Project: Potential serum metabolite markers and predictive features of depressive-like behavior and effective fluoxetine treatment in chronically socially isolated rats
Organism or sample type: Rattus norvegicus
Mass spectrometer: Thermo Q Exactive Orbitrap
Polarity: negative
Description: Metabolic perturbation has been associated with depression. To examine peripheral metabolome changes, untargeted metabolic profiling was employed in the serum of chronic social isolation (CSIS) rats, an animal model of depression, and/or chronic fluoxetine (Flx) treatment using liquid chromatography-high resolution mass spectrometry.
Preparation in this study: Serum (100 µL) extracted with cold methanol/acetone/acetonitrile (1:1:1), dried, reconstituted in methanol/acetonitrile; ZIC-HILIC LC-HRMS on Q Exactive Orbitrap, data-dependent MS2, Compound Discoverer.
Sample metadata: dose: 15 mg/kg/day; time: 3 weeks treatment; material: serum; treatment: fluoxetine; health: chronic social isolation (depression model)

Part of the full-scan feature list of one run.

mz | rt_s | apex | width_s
269.088 | 1030 | 1.7e5 | 59
211.914 | 1030 | 2.9e4 | 211
178.921 | 1030 | 2.3e4 | 13
324.093 | 1030 | 2.1e4 | 13
307.103 | 1030 | 2.0e4 | 13
213.911 | 1030 | 2.0e4 | 102
187.009 | 1030 | 1.8e4 | 33
186.924 | 1030 | 7.7e3 | 99
75.967 | 1030 | 7.1e3 | 43
202.120 | 1033 | 5.9e4 | 17
225.000 | 1033 | 3.4e4 | 73
220.008 | 1033 | 1.7e4 | 33
202.042 | 1033 | 1.6e4 | 26
267.072 | 1033 | 1.4e4 | 72
204.049 | 1033 | 1.0e4 | 30
240.947 | 1033 | 9.1e3 | 79
142.983 | 1033 | 7.4e3 | 43
148.971 | 1033 | 7.0e3 | 59
101.025 | 1036 | 3.9e5 | 59
157.013 | 1036 | 3.1e5 | 191
135.031 | 1036 | 2.8e5 | 33
233.151 | 1036 | 2.4e5 | 16
277.013 | 1036 | 1.4e5 | 13
187.043 | 1036 | 8.8e4 | 36
89.003 | 1036 | 8.2e4 | 20
221.013 | 1036 | 7.9e4 | 95
251.077 | 1036 | 4.8e4 | 33
89.034 | 1036 | 4.0e4 | 23
266.984 | 1036 | 3.4e4 | 10
173.130 | 1036 | 3.1e4 | 13
73.030 | 1036 | 2.8e4 | 234
345.000 | 1036 | 1.5e4 | 17
199.023 | 1036 | 1.3e4 | 39
108.047 | 1036 | 1.2e4 | 399
114.935 | 1036 | 7.6e3 | 46
272.089 | 1036 | 7.6e3 | 59
128.073 | 1036 | 7.0e3 | 69
75.009 | 1040 | 4.2e5 | 40
91.029 | 1040 | 2.6e5 | 86
185.013 | 1040 | 3.4e4 | 36
332.146 | 1040 | 3.2e4 | 13
186.046 | 1040 | 2.8e4 | 23
288.120 | 1040 | 2.7e4 | 13
214.034 | 1040 | 1.1e4 | 36
125.037 | 1040 | 1.1e4 | 40
201.039 | 1043 | 2.5e5 | 63
101.982 | 1043 | 8.5e3 | 69
233.931 | 1043 | 7.8e3 | 53
174.003 | 1046 | 3.4e5 | 234
89.048 | 1046 | 7.6e4 | 30
146.984 | 1046 | 5.2e4 | 185
262.989 | 1046 | 2.5e4 | 46
148.981 | 1046 | 1.9e4 | 165
77.016 | 1046 | 1.4e4 | 23
187.110 | 1046 | 1.1e4 | 20
122.034 | 1046 | 1.1e4 | 122
121.914 | 1046 | 8.1e3 | 73
211.084 | 1049 | 2.6e4 | 20
61.988 | 1053 | 5.1e5 | 20
132.869 | 1053 | 4.1e5 | 53
118.905 | 1053 | 2.1e5 | 40
66.010 | 1053 | 5.5e4 | 280
149.025 | 1053 | 1.5e4 | 155
630.803 | 1053 | 1.4e4 | 16
94.006 | 1053 | 9.4e3 | 26
580.279 | 1053 | 8.7e3 | 86
176.844 | 1056 | 7.8e3 | 23
129.057 | 1059 | 4.7e5 | 16
163.909 | 1059 | 1.1e4 | 145
146.026 | 1059 | 8.2e3 | 106
141.869 | 1059 | 7.4e3 | 23
118.905 | 1063 | 2.1e5 | 40
161.094 | 1063 | 1.5e5 | 13
96.970 | 1063 | 4.6e4 | 379
197.964 | 1063 | 1.8e4 | 376
177.013 | 1063 | 8.9e3 | 59
245.875 | 1063 | 6.9e3 | 50
80.917 | 1066 | 7.7e3 | 79
109.031 | 1069 | 8.0e3 | 36
360.974 | 1072 | 1.1e4 | 53
61.988 | 1076 | 5.0e5 | 17
129.057 | 1076 | 4.4e5 | 13
215.033 | 1076 | 5.9e4 | 50
293.136 | 1076 | 3.5e4 | 20
170.872 | 1076 | 3.1e4 | 43
189.859 | 1076 | 2.4e4 | 36
368.950 | 1076 | 9.8e3 | 26
242.052 | 1082 | 4.5e4 | 53
306.999 | 1082 | 1.7e4 | 53
77.016 | 1082 | 1.2e4 | 33
342.957 | 1082 | 1.2e4 | 50
116.045 | 1082 | 8.1e3 | 40
94.982 | 1082 | 7.5e3 | 60
127.052 | 1082 | 7.3e3 | 30
101.025 | 1086 | 4.0e5 | 33
89.002 | 1086 | 5.5e4 | 56
243.968 | 1086 | 2.7e4 | 139
419.165 | 1086 | 2.5e4 | 13
115.022 | 1086 | 2.4e4 | 429
157.052 | 1086 | 1.7e4 | 198
